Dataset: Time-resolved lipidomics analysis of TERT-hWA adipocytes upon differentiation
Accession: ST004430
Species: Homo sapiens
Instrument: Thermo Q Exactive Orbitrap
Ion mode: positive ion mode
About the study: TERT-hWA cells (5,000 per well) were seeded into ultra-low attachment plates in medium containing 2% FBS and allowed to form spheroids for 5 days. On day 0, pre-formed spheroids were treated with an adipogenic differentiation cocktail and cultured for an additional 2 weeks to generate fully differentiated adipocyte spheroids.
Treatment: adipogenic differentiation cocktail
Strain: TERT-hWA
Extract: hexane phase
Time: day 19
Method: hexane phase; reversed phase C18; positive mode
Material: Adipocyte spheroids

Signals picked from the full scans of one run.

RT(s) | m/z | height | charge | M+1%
232 | 362.8534 | 4.5e4 | - | -
232 | 482.8561 | 4.0e4 | - | -
232 | 654.3329 | 4.0e4 | - | -
232 | 429.2621 | 3.8e4 | - | -
232 | 457.2776 | 2.2e4 | - | -
232 | 257.0998 | 1.6e4 | - | -
232 | 256.1910 | 1.6e4 | - | -
234 | 384.3113 | 2.6e5 | - | -
234 | 460.3636 | 1.5e5 | - | -
234 | 446.3479 | 1.2e5 | - | -
234 | 412.3427 | 1.2e5 | - | -
234 | 372.8823 | 6.6e4 | - | -
234 | 351.3304 | 6.5e4 | - | -
234 | 377.3267 | 4.5e4 | - | -
234 | 420.8121 | 3.8e4 | - | -
234 | 275.2374 | 3.6e4 | - | -
234 | 472.8272 | 3.3e4 | - | -
234 | 370.1291 | 3.1e4 | - | -
234 | 404.8206 | 2.9e4 | - | -
234 | 329.3612 | 2.7e4 | - | -
234 | 370.3686 | 2.7e4 | - | -
234 | 299.3506 | 2.7e4 | - | -
234 | 303.2320 | 2.6e4 | - | -
234 | 380.1991 | 2.5e4 | - | -
234 | 683.3674 | 2.5e4 | - | -
234 | 305.2525 | 2.4e4 | - | -
234 | 300.1811 | 2.1e4 | - | -
234 | 556.7859 | 2.1e4 | - | -
234 | 310.8512 | 2.1e4 | - | -
234 | 378.8388 | 2.1e4 | - | -
234 | 454.3287 | 2.0e4 | - | -
234 | 368.2649 | 1.9e4 | - | -
237 | 628.5004 | 1.1e5 | 1 | 37
237 | 415.1867 | 4.5e4 | - | -
237 | 259.2058 | 4.2e4 | - | -
237 | 320.2799 | 4.1e4 | - | -
237 | 335.3352 | 4.0e4 | - | -
237 | 295.9569 | 3.3e4 | - | -
237 | 629.3702 | 2.1e4 | - | -
237 | 318.2429 | 2.1e4 | - | -
237 | 265.1804 | 2.0e4 | - | -
237 | 470.2465 | 1.9e4 | - | -
237 | 251.0006 | 1.8e4 | - | -
237 | 359.3350 | 1.8e4 | - | -
240 | 378.3582 | 1.3e5 | 1 | 27
240 | 304.8947 | 1.1e5 | - | -
240 | 307.3040 | 2.6e4 | - | -
240 | 423.3879 | 2.2e4 | - | -
240 | 300.2782 | 2.2e4 | - | -
240 | 462.1473 | 1.8e4 | - | -
242 | 374.2694 | 2.7e5 | - | -
242 | 402.3010 | 1.9e5 | - | -
242 | 584.4740 | 1.7e5 | 1 | 33
242 | 364.8107 | 3.2e4 | - | -
242 | 659.5138 | 2.2e4 | - | -
245 | 301.2934 | 2.5e4 | - | -
248 | 540.4478 | 2.5e5 | 1 | 31
248 | 349.2374 | 2.1e4 | - | -
248 | 338.2178 | 1.8e4 | - | -
250 | 389.2092 | 1.4e5 | 1 | 37
250 | 384.2537 | 1.1e5 | - | -
250 | 371.1016 | 7.1e4 | - | -
250 | 401.4107 | 2.5e4 | - | -
253 | 356.9098 | 7.2e4 | - | -
253 | 356.3527 | 4.7e4 | - | -
253 | 537.1500 | 3.3e4 | - | -
253 | 488.7989 | 2.1e4 | - | -
256 | 623.4538 | 2.2e4 | - | -
256 | 432.2815 | 2.1e4 | - | -
256 | 361.3149 | 1.9e4 | - | -
256 | 428.8390 | 1.8e4 | - | -
259 | 358.3320 | 9.4e4 | - | -
259 | 330.3006 | 6.2e4 | - | -
259 | 335.2559 | 3.0e4 | - | -
259 | 557.9160 | 2.8e4 | - | -
259 | 352.2335 | 2.5e4 | - | -
259 | 474.3798 | 2.0e4 | - | -
261 | 430.8412 | 5.1e4 | - | -
264 | 601.4406 | 3.1e4 | - | -
264 | 408.7814 | 2.2e4 | - | -
267 | 436.4001 | 8.7e4 | - | -
267 | 282.2795 | 8.0e4 | - | -
267 | 391.3416 | 5.5e4 | - | -
267 | 535.4012 | 5.1e4 | 2 | 68
267 | 557.4143 | 5.0e4 | - | -
267 | 579.4272 | 4.4e4 | 2 | 82
267 | 262.2532 | 3.1e4 | - | -
267 | 360.8504 | 2.6e4 | - | -
269 | 459.2666 | 2.2e5 | 1 | 34
269 | 513.3884 | 7.2e4 | 2 | 43
269 | 261.2217 | 2.7e4 | - | -
269 | 368.2648 | 2.0e4 | - | -
272 | 276.2173 | 2.7e4 | - | -
272 | 392.7961 | 2.6e4 | - | -
272 | 365.8159 | 2.3e4 | - | -
272 | 703.5084 | 1.9e4 | - | -
275 | 392.3739 | 1.8e5 | 1 | 22
275 | 393.2895 | 1.3e5 | 1 | 26
275 | 347.3159 | 8.5e4 | - | -
275 | 498.2777 | 3.6e4 | - | -
277 | 491.3746 | 5.6e4 | 2 | 58
277 | 328.2849 | 2.6e4 | - | -
280 | 494.1735 | 1.4e5 | - | -
280 | 408.3111 | 1.1e5 | 1 | 31
280 | 469.3620 | 4.9e4 | - | -
280 | 317.8859 | 2.3e4 | - | -
283 | 348.3475 | 1.4e5 | 1 | 29
283 | 303.2896 | 1.4e5 | - | -
283 | 363.2529 | 8.6e4 | - | -
283 | 325.2715 | 5.1e4 | - | -
283 | 832.6357 | 2.8e4 | - | -
283 | 324.2748 | 2.1e4 | - | -
285 | 374.2220 | 1.3e5 | - | -
285 | 390.1961 | 6.7e4 | - | -
285 | 338.2540 | 2.6e4 | - | -
285 | 876.6629 | 2.6e4 | - | -
285 | 354.2495 | 2.5e4 | - | -
285 | 324.8085 | 2.1e4 | - | -
288 | 465.3195 | 3.8e4 | - | -
288 | 460.3637 | 3.2e4 | - | -
288 | 344.3163 | 2.6e4 | - | -
288 | 480.3899 | 2.6e4 | - | -
288 | 322.2955 | 2.3e4 | - | -
288 | 305.2518 | 2.2e4 | - | -
288 | 301.2934 | 2.0e4 | - | -
291 | 472.3790 | 5.1e4 | - | -
291 | 488.3952 | 3.1e4 | - | -
291 | 469.8631 | 2.9e4 | - | -
291 | 450.3797 | 2.8e4 | - | -
291 | 788.5363 | 2.5e4 | - | -
293 | 421.2932 | 9.1e4 | - | -
293 | 385.2353 | 4.8e4 | - | -
293 | 788.6100 | 3.2e4 | - | -
293 | 462.1469 | 2.4e4 | - | -
293 | 364.2566 | 2.4e4 | - | -
296 | 384.3477 | 1.3e5 | - | -
296 | 406.3525 | 4.6e4 | - | -
296 | 492.8849 | 4.0e4 | - | -
296 | 744.5834 | 3.2e4 | - | -
296 | 398.3998 | 2.7e4 | - | -
296 | 744.5106 | 2.3e4 | - | -
296 | 284.2071 | 2.2e4 | - | -
299 | 700.5572 | 3.8e4 | - | -
299 | 519.3722 | 3.3e4 | - | -
299 | 722.4984 | 3.2e4 | - | -
299 | 304.3003 | 2.7e4 | - | -
301 | 429.4058 | 1.5e5 | 1 | 27
301 | 502.3453 | 1.0e5 | - | -
301 | 927.5029 | 5.8e4 | - | -
301 | 425.3061 | 3.7e4 | - | -
301 | 906.5736 | 3.3e4 | - | -
301 | 681.9967 | 3.3e4 | - | -
301 | 955.4973 | 2.8e4 | - | -
301 | 265.1801 | 2.6e4 | - | -
301 | 429.8442 | 2.2e4 | - | -
304 | 406.3297 | 1.4e5 | 1 | 25
304 | 447.3485 | 5.0e4 | - | -
304 | 377.2691 | 4.8e4 | - | -
304 | 659.9836 | 3.6e4 | - | -
304 | 508.8577 | 3.5e4 | - | -
304 | 385.3510 | 3.4e4 | - | -
304 | 373.0698 | 3.1e4 | - | -
304 | 352.2331 | 3.0e4 | - | -
304 | 422.3041 | 2.8e4 | - | -
304 | 911.5281 | 2.7e4 | - | -
304 | 318.1663 | 2.7e4 | - | -
304 | 641.8374 | 2.3e4 | - | -
307 | 356.2797 | 9.4e4 | - | -
307 | 424.8976 | 6.5e4 | - | -
307 | 340.9315 | 2.6e4 | - | -
310 | 317.3052 | 1.2e5 | - | -
310 | 362.3631 | 7.8e4 | - | -
310 | 440.8699 | 5.8e4 | - | -
310 | 615.4558 | 5.7e4 | - | -
310 | 593.9444 | 4.4e4 | - | -
310 | 637.9704 | 4.2e4 | - | -
310 | 263.0819 | 4.2e4 | - | -
310 | 928.5062 | 3.5e4 | - | -
310 | 365.2665 | 2.8e4 | - | -
310 | 703.5080 | 2.6e4 | - | -
310 | 460.7837 | 2.6e4 | - | -
312 | 656.2267 | 2.2e5 | 1 | 55
312 | 572.4325 | 7.9e4 | - | -
312 | 612.5050 | 5.1e4 | - | -
312 | 681.4954 | 4.5e4 | - | -
312 | 379.2822 | 3.7e4 | - | -
312 | 269.1749 | 2.2e4 | - | -
315 | 659.4819 | 5.1e4 | - | -
315 | 566.8152 | 2.9e4 | - | -
315 | 339.2878 | 2.9e4 | - | -
315 | 357.3003 | 2.9e4 | - | -
315 | 271.2270 | 2.4e4 | - | -
318 | 571.4297 | 7.4e4 | 2 | 62
318 | 593.4425 | 5.9e4 | - | -
318 | 637.4692 | 5.7e4 | - | -
318 | 684.8040 | 3.0e4 | - | -
318 | 399.2664 | 2.7e4 | - | -
318 | 390.7993 | 2.3e4 | - | -
321 | 634.4475 | 2.6e5 | - | -
321 | 568.4791 | 4.6e4 | - | -
